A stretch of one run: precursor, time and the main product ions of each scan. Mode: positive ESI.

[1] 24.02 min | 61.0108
add_peak(60.041, 0.01); add_peak(61.011, 0.55); add_peak(61.040, 0.03); add_peak(61.065, 1.00); add_peak(61.084, 0.53)

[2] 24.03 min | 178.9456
add_peak(62.982, 0.02); add_peak(119.001, 0.02); add_peak(137.012, 0.20); add_peak(146.996, 0.06); add_peak(148.935, 0.69); add_peak(151.028, 0.06); add_peak(155.022, 0.12); add_peak(165.007, 0.66); add_peak(169.038, 0.04); add_peak(178.946, 1.00)

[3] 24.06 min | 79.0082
add_peak(61.011, 0.35); add_peak(62.019, 0.09); add_peak(62.990, 0.03); add_peak(63.998, 1.00)

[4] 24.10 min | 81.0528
add_peak(63.007, 0.35); add_peak(64.014, 0.09); add_peak(64.986, 0.04); add_peak(65.994, 1.00); add_peak(81.053, 0.45)

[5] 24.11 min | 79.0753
add_peak(61.011, 0.34); add_peak(62.019, 0.08); add_peak(62.990, 0.04); add_peak(63.998, 1.00)

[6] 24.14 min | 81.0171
add_peak(63.007, 0.22); add_peak(64.014, 0.05); add_peak(64.986, 0.02); add_peak(65.994, 0.60); add_peak(81.017, 1.00)

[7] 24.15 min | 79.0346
add_peak(61.011, 0.34); add_peak(62.019, 0.08); add_peak(62.990, 0.04); add_peak(63.998, 1.00)

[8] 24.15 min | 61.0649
add_peak(61.011, 0.64); add_peak(61.040, 0.04); add_peak(61.065, 1.00); add_peak(61.084, 0.60)

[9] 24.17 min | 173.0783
add_peak(116.966, 0.04); add_peak(130.982, 0.09); add_peak(144.998, 0.10); add_peak(156.998, 0.05); add_peak(159.013, 1.00); add_peak(173.079, 0.36)

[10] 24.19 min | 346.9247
add_peak(75.957, 0.09); add_peak(81.946, 0.08); add_peak(121.886, 0.11); add_peak(167.031, 1.00); add_peak(185.043, 0.15); add_peak(203.009, 0.75); add_peak(210.894, 0.38); add_peak(223.238, 0.12)

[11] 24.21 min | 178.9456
add_peak(62.982, 0.03); add_peak(133.035, 0.02); add_peak(137.012, 0.30); add_peak(146.996, 0.09); add_peak(148.935, 0.78); add_peak(151.028, 0.09); add_peak(155.022, 0.16); add_peak(165.007, 0.96); add_peak(169.038, 0.05); add_peak(178.946, 1.00)

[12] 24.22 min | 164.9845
add_peak(86.993, 0.06); add_peak(101.008, 0.12); add_peak(105.003, 0.13); add_peak(119.019, 1.00); add_peak(123.014, 0.03); add_peak(133.035, 0.32); add_peak(137.012, 0.04); add_peak(137.030, 0.31); add_peak(151.028, 0.03); add_peak(151.045, 0.09)

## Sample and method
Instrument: Q Exactive HF
Method: LC-HRMS Q Exactive HF, positive mode
Setting: river, Luxembourg monitoring
Extract: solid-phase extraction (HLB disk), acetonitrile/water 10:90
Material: river surface water
Project: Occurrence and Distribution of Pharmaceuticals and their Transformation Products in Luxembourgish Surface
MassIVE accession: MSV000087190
